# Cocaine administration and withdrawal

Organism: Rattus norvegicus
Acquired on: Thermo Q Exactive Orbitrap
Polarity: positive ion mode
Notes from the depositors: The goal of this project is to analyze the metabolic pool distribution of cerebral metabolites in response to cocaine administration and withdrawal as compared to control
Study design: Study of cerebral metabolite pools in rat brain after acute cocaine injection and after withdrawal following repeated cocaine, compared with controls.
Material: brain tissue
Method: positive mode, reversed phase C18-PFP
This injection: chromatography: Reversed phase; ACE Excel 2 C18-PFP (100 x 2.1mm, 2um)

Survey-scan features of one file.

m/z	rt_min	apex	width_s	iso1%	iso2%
481.9	2.28	6.2e4	2	-	-
324.1	2.28	4.9e4	2	33	17
200.1	2.28	3.4e4	19	-	-
764.5	2.29	8.6e4	2	17	-
448.3	2.29	3.2e4	2	44	-
139.2	2.30	4.5e4	14	-	-
253.2	2.30	3.8e4	5	-	-
300.3	2.31	7.6e4	2	-	-
222.1	2.32	3.9e4	5	-	-
761.1	2.32	3.3e4	3	41	-
221.1	2.32	2.8e4	13	-	-
292.3	2.32	2.7e4	3	-	-
225.2	2.32	3.7e4	3	-	-
243.0	2.32	3.0e4	3	-	-
460.2	2.32	2.7e4	2	-	-
95.4	2.33	7.5e4	5	-	-
306.2	2.33	7.2e4	2	-	-
356.1	2.33	3.6e4	2	-	-
194.1	2.34	6.2e4	3	-	-
445.0	2.34	3.2e4	3	-	-
574.4	2.34	2.7e4	2	48	-
176.1	2.35	4.0e4	3	-	-
159.1	2.35	3.9e4	3	-	-
295.1	2.35	6.7e4	3	-	-
469.1	2.35	4.9e4	2	26	-
172.1	2.35	4.8e4	3	-	-
593.0	2.35	4.0e4	3	38	-
137.2	2.35	3.9e4	3	-	-
214.0	2.36	3.0e4	3	-	-
440.9	2.37	9.4e4	2	27	-
653.9	2.37	5.2e4	2	-	-
144.2	2.37	4.8e4	5	-	-
173.0	2.37	3.6e4	19	-	-
124.2	2.37	3.5e4	19	-	-
813.4	2.37	6.5e4	3	-	-
610.2	2.37	5.0e4	3	-	-
292.3	2.37	3.8e4	3	-	-
975.9	2.38	4.8e4	3	-	-
542.7	2.38	3.8e4	2	-	-
248.1	2.38	3.4e4	5	-	-
631.1	2.38	2.8e4	3	-	-
976.8	2.39	8.4e4	4	-	-
526.9	2.39	8.7e4	2	-	-
814.2	2.39	7.2e4	5	-	-
704.0	2.39	4.9e4	3	-	-
697.5	2.39	4.2e4	5	-	-
686.2	2.39	4.1e4	3	-	-
718.2	2.39	3.3e4	3	-	-
262.1	2.40	6.7e4	2	31	-
698.0	2.40	4.8e4	3	-	-
743.1	2.41	3.6e4	2	25	-
616.5	2.41	2.9e4	2	-	-
395.5	2.42	9.8e4	4	-	-
87.2	2.42	6.2e4	18	-	-
625.8	2.42	4.6e4	3	-	-
375.2	2.42	5.1e4	2	30	-
626.6	2.42	4.4e4	2	40	-
813.3	2.43	1.0e5	2	-	-
413.0	2.43	6.7e4	2	-	-
597.7	2.43	4.7e4	2	-	-
305.2	2.43	4.4e4	2	-	-
693.8	2.43	4.1e4	3	-	-
512.2	2.43	3.2e4	2	51	-
237.1	2.44	1.0e5	2	21	-
283.1	2.44	4.8e4	2	-	-
224.1	2.44	4.4e4	4	-	-
305.3	2.44	3.8e4	3	-	-
797.1	2.44	2.8e4	2	-	-
597.2	2.44	1.2e5	3	-	-
160.2	2.44	1.1e5	2	-	-
314.1	2.44	7.3e4	2	26	-
643.0	2.44	7.1e4	2	39	-
253.8	2.44	6.5e4	2	30	-
482.4	2.44	5.9e4	3	32	-
177.0	2.44	4.1e4	3	-	-
794.3	2.44	3.9e4	2	-	-
545.4	2.45	7.8e4	2	-	-
794.7	2.45	6.9e4	2	60	-
477.2	2.45	5.3e4	2	-	-
494.8	2.45	3.2e4	2	-	-
161.1	2.45	2.9e4	20	-	-
95.5	2.46	1.1e5	4	-	-
572.4	2.46	1.1e5	2	-	-
354.1	2.46	3.7e4	3	30	-
284.4	2.46	2.7e4	2	-	-
206.1	2.46	6.1e4	7	-	-
426.0	2.46	5.3e4	2	-	-
457.5	2.46	4.6e4	3	-	-
659.4	2.46	4.0e4	2	-	-
162.1	2.46	3.9e4	18	-	-
105.1	2.46	3.5e4	27	-	-
763.0	2.46	3.2e4	3	-	-
165.0	2.46	2.9e4	20	-	-
457.3	2.47	5.4e4	2	-	-
761.5	2.47	4.5e4	3	45	-
649.7	2.47	4.1e4	2	-	-
458.2	2.47	4.0e4	3	-	-
218.1	2.47	3.9e4	7	-	-
490.9	2.47	3.1e4	2	-	-
330.1	2.47	2.8e4	6	-	-
307.2	2.48	4.1e4	2	29	-
440.9	2.48	3.5e4	2	44	-
328.9	2.48	2.7e4	2	-	-
523.2	2.48	3.5e4	2	-	-
234.0	2.48	3.5e4	20	-	-
312.2	2.48	3.1e4	3	-	-
746.5	2.49	5.5e4	2	31	22
487.2	2.49	4.3e4	2	48	-
213.0	2.49	4.0e4	12	-	-
524.3	2.50	2.7e4	4	55	-
213.9	2.50	5.2e4	2	-	-
305.2	2.50	4.2e4	2	-	-
179.2	2.50	4.1e4	3	-	-
983.4	2.50	3.8e4	6	-	-
486.3	2.50	3.8e4	4	-	-
402.5	2.51	6.2e4	3	25	-
300.0	2.52	9.1e4	3	-	-
414.1	2.52	8.3e4	2	-	-
301.0	2.52	3.6e4	2	-	-
797.9	2.52	3.6e4	3	-	-
284.2	2.52	3.4e4	2	-	-
537.0	2.52	3.2e4	3	-	-
797.2	2.52	3.2e4	2	-	-
364.6	2.52	1.1e5	2	-	-
95.4	2.52	8.3e4	5	-	-
571.9	2.52	8.2e4	2	-	-
609.5	2.52	6.2e4	1	-	-
366.9	2.52	5.1e4	4	-	-
448.7	2.52	5.1e4	3	-	-
249.2	2.52	5.0e4	4	-	-
449.7	2.52	4.9e4	3	-	-
441.0	2.52	3.9e4	2	-	-
581.4	2.52	3.6e4	3	-	-
281.1	2.52	3.3e4	2	-	-
254.2	2.52	3.3e4	2	-	-
557.6	2.53	7.3e4	1	-	-
648.4	2.53	6.5e4	3	37	-
258.0	2.53	5.9e4	2	-	-
593.4	2.53	5.7e4	3	-	-
578.0	2.53	5.5e4	5	-	-
443.0	2.53	5.5e4	2	-	-
192.1	2.53	5.4e4	2	-	-
558.3	2.53	5.1e4	3	52	-
229.1	2.53	5.0e4	3	-	-
366.1	2.53	5.0e4	2	-	-
558.9	2.53	5.0e4	4	-	-
230.1	2.53	4.7e4	3	-	-
439.0	2.53	4.5e4	2	-	-
442.2	2.53	4.4e4	2	-	-
539.1	2.53	4.4e4	4	-	-
454.5	2.53	4.0e4	5	-	-
432.0	2.53	3.9e4	3	-	-
280.1	2.53	3.7e4	2	-	-
286.0	2.53	3.4e4	3	-	-
381.1	2.53	3.4e4	3	-	-
864.7	2.53	3.4e4	3	-	-
636.8	2.53	3.2e4	9	-	-
617.0	2.53	3.0e4	3	-	-
272.1	2.53	3.0e4	2	-	-
389.2	2.53	2.8e4	3	-	-
437.9	2.53	2.7e4	3	-	-
591.0	2.54	1.0e5	3	-	-
535.8	2.54	9.6e4	2	-	-
572.6	2.54	9.4e4	3	-	-
577.0	2.54	9.0e4	3	-	-
724.1	2.54	8.9e4	2	38	-
447.7	2.54	8.0e4	3	-	-
552.5	2.54	6.8e4	3	-	-
374.2	2.54	6.0e4	3	-	-
585.9	2.54	5.4e4	2	59	-
357.1	2.54	4.8e4	2	-	-
334.4	2.54	4.4e4	3	-	-
774.1	2.54	3.4e4	4	-	-
580.1	2.54	2.7e4	3	-	-
573.0	2.55	1.1e5	3	-	-
167.2	2.55	9.4e4	3	-	-
596.1	2.55	8.6e4	2	-	-
390.2	2.55	8.0e4	4	-	-
537.8	2.55	5.6e4	3	-	-
728.0	2.55	5.3e4	2	-	-
601.8	2.55	5.2e4	3	-	-
350.9	2.55	4.1e4	2	-	-
560.6	2.55	4.1e4	2	51	29
803.6	2.55	3.9e4	4	-	-
633.9	2.55	3.9e4	2	-	-
589.2	2.55	3.3e4	5	-	-
483.2	2.55	3.3e4	2	28	-
775.3	2.55	3.2e4	3	-	-
599.6	2.55	3.0e4	4	-	-
455.3	2.55	2.9e4	5	-	-
724.5	2.55	2.9e4	5	-	-
274.0	2.55	8.4e4	3	-	-
667.3	2.55	7.6e4	3	48	-
599.0	2.55	6.6e4	3	-	-
634.6	2.55	6.0e4	2	-	-
110.2	2.55	5.5e4	3	-	-
588.8	2.55	5.3e4	3	-	-
768.2	2.55	5.1e4	3	64	-
245.1	2.55	4.6e4	3	-	-
657.5	2.55	3.9e4	5	50	-
561.1	2.55	3.5e4	5	-	-
560.2	2.55	3.2e4	5	-	-
802.8	2.55	3.1e4	6	-	-
512.3	2.55	3.1e4	2	-	-
675.5	2.55	2.9e4	3	-	-
485.6	2.55	2.7e4	3	-	-
406.3	2.55	2.7e4	3	-	-
244.1	2.55	2.7e4	5	-	-
757.0	2.55	2.7e4	5	-	-
316.0	2.56	7.7e4	3	29	-
384.2	2.56	6.3e4	2	-	-
387.0	2.56	6.2e4	4	-	-
604.9	2.56	4.0e4	3	-	-
393.2	2.56	3.9e4	4	-	-
246.1	2.56	3.8e4	4	-	-
600.8	2.56	3.7e4	5	-	-
423.2	2.56	3.3e4	4	-	-
608.9	2.56	3.1e4	3	-	-
699.5	2.56	2.8e4	3	-	-
384.9	2.57	9.8e4	3	-	-
217.1	2.57	6.1e4	5	-	-
302.0	2.57	6.0e4	3	-	-
444.0	2.57	5.6e4	5	-	-
592.1	2.57	4.7e4	5	-	-
584.5	2.57	4.7e4	5	-	-
603.8	2.57	4.5e4	5	-	-
612.5	2.57	4.4e4	5	-	-
908.4	2.57	4.3e4	5	-	-
614.8	2.57	3.9e4	2	-	-
626.8	2.57	3.3e4	3	-	-
658.1	2.57	3.1e4	3	59	-
291.3	2.57	2.9e4	2	-	-
422.2	2.57	2.7e4	3	-	-
453.4	2.57	5.0e4	3	-	-
216.2	2.57	4.5e4	6	-	-
777.4	2.57	4.0e4	3	45	27
567.6	2.57	3.8e4	4	-	-
318.9	2.57	3.4e4	3	-	-
615.8	2.57	3.2e4	4	-	-
604.2	2.57	2.7e4	4	-	-
611.9	2.58	7.9e4	2	-	-
531.6	2.58	6.8e4	4	-	-
481.1	2.58	5.6e4	2	-	-
318.4	2.58	3.4e4	3	-	-
801.7	2.58	3.0e4	2	-	-
603.1	2.58	3.0e4	2	-	-
770.3	2.58	2.8e4	2	-	-
756.4	2.59	4.8e4	5	-	-
158.2	2.59	3.6e4	3	-	-
414.8	2.60	4.9e4	2	-	-
192.1	2.60	3.5e4	3	-	-
195.1	2.61	8.0e4	6	-	-
311.2	2.61	5.8e4	2	-	-
312.3	2.61	5.1e4	2	-	-
414.0	2.61	4.7e4	3	-	-
333.1	2.61	4.3e4	4	-	-
403.9	2.61	3.8e4	4	-	-
663.4	2.61	3.7e4	3	-	-
599.7	2.61	3.0e4	2	-	-
568.4	2.61	7.9e4	3	-	-
228.2	2.61	3.5e4	3	-	-
607.9	2.61	3.4e4	7	-	-
911.4	2.61	3.0e4	4	-	-
712.2	2.62	9.5e4	2	-	-
427.0	2.62	6.9e4	2	-	-
520.3	2.62	5.7e4	2	32	26
209.1	2.62	4.2e4	7	-	-
966.2	2.62	3.6e4	3	-	-
162.1	2.62	3.3e4	6	-	-
775.9	2.62	3.1e4	2	-	-
949.0	2.62	3.1e4	3	-	-
852.3	2.62	3.0e4	4	-	-
295.2	2.63	8.2e4	2	21	19
720.3	2.63	7.5e4	2	-	-
872.3	2.63	4.8e4	3	40	-
327.2	2.63	4.1e4	3	-	-
523.9	2.63	4.0e4	10	-	-
775.1	2.63	3.9e4	2	-	-
622.8	2.63	3.9e4	3	63	-
620.3	2.63	3.8e4	2	-	-
349.3	2.63	3.5e4	2	28	-
182.1	2.63	3.4e4	7	-	-
920.7	2.63	2.7e4	3	-	-
601.2	2.63	2.7e4	4	-	-
181.0	2.63	9.8e4	8	-	-
526.3	2.63	6.7e4	2	-	-
527.1	2.63	4.7e4	2	-	-
690.9	2.63	4.5e4	2	-	-
691.9	2.63	3.7e4	2	-	-
600.2	2.63	3.1e4	2	-	-
671.2	2.63	2.9e4	2	-	-
966.5	2.63	2.8e4	4	-	-
853.8	2.63	2.7e4	5	-	-
930.0	2.64	7.7e4	3	-	-
502.4	2.64	5.2e4	6	-	-
785.1	2.64	5.0e4	2	-	-
375.1	2.64	4.8e4	2	29	-
209.9	2.64	3.9e4	6	-	-
523.2	2.64	3.3e4	2	-	-
173.1	2.64	3.2e4	7	-	-
161.1	2.64	2.8e4	6	-	-
351.3	2.64	2.8e4	2	-	-
836.0	2.64	2.7e4	5	-	-
784.7	2.65	1.2e5	2	-	-
765.1	2.65	4.2e4	3	-	-
853.1	2.65	3.5e4	4	-	-
565.6	2.65	3.4e4	4	-	-
627.5	2.65	1.1e5	4	63	-
757.2	2.65	6.5e4	2	-	-
765.9	2.65	4.2e4	4	-	-
836.6	2.65	3.8e4	3	-	-
267.9	2.66	8.2e4	2	24	26
834.6	2.66	8.0e4	3	-	-
95.3	2.66	6.4e4	4	-	-
765.5	2.66	3.7e4	4	66	-
709.0	2.66	3.0e4	3	-	-
302.2	2.67	1.2e5	3	25	-
651.1	2.67	7.2e4	4	-	-
251.1	2.67	7.1e4	2	24	-
212.2	2.67	5.6e4	4	-	-
751.5	2.67	9.1e4	2	64	-
525.7	2.67	6.4e4	3	-	-
719.2	2.67	5.0e4	4	-	-
564.6	2.67	3.9e4	4	-	-
857.0	2.67	3.7e4	4	-	-
588.1	2.67	3.4e4	2	-	-
819.0	2.67	3.0e4	2	-	-
820.0	2.68	5.3e4	3	32	-
597.9	2.68	4.4e4	2	-	-
598.9	2.68	3.6e4	2	-	-
367.1	2.68	3.5e4	3	-	-
415.2	2.68	3.4e4	2	42	-
856.6	2.68	2.8e4	3	-	-
231.1	2.69	7.6e4	4	-	-
331.1	2.69	5.6e4	2	-	-
857.9	2.69	4.7e4	3	-	-
230.1	2.69	4.6e4	2	-	-
451.9	2.69	4.6e4	2	47	-
289.2	2.69	4.4e4	2	-	-
369.9	2.69	3.5e4	3	-	-
504.9	2.69	3.1e4	4	-	-
896.0	2.69	3.0e4	2	-	-
313.0	2.69	3.0e4	4	-	-
430.9	2.69	3.0e4	3	-	-
851.6	2.69	2.9e4	2	-	-
460.9	2.69	2.8e4	3	-	-
887.7	2.69	2.8e4	6	49	-
367.8	2.69	1.0e5	2	-	-
259.8	2.69	9.1e4	3	27	-
154.2	2.69	9.0e4	2	-	-
231.8	2.69	8.8e4	2	-	-
352.9	2.69	6.2e4	2	21	-
722.3	2.69	4.8e4	2	-	-
674.3	2.69	4.8e4	4	-	-
368.9	2.69	4.7e4	3	-	-
560.0	2.69	3.3e4	2	-	-
627.0	2.69	3.3e4	2	-	-
330.7	2.69	3.2e4	3	-	-
853.2	2.69	3.1e4	4	-	-
359.5	2.69	3.0e4	2	-	-
384.0	2.69	2.7e4	3	-	-
975.6	2.69	2.7e4	3	91	-
347.8	2.70	7.7e4	3	39	-
849.6	2.70	6.3e4	3	-	-
343.9	2.70	5.5e4	2	-	-
288.3	2.70	5.3e4	3	-	-
939.8	2.70	4.0e4	4	65	-
466.3	2.70	3.5e4	3	-	-
156.2	2.70	3.3e4	3	-	-
232.9	2.70	3.1e4	3	-	-
350.0	2.71	9.4e4	3	-	-
705.0	2.71	9.4e4	2	-	-
994.5	2.71	5.9e4	2	-	-
931.9	2.71	5.8e4	4	-	-
94.9	2.71	4.6e4	3	-	-
754.6	2.71	3.6e4	2	46	-
661.6	2.71	3.6e4	2	-	-
859.0	2.71	3.5e4	4	-	-
959.3	2.71	3.0e4	8	-	-
931.4	2.71	1.1e5	2	39	-
719.6	2.71	7.7e4	2	63	-
576.7	2.71	6.7e4	2	-	-
960.3	2.71	6.3e4	3	-	-
863.6	2.71	4.2e4	3	38	-
876.4	2.71	4.2e4	3	-	-
718.8	2.71	3.4e4	8	-	-
901.3	2.71	2.7e4	3	-	-
438.1	2.72	8.8e4	3	-	-
724.0	2.72	5.6e4	6	66	-
577.6	2.72	4.5e4	2	43	-
702.1	2.72	3.7e4	3	-	-
464.8	2.72	3.7e4	2	-	-
907.8	2.72	3.4e4	3	-	-
434.9	2.72	3.2e4	2	-	-
671.3	2.73	5.3e4	3	-	-
692.2	2.73	5.1e4	4	-	-
735.5	2.73	4.8e4	4	-	-
681.4	2.73	4.6e4	3	-	-
184.1	2.73	4.4e4	4	-	-
152.2	2.73	4.3e4	8	-	-
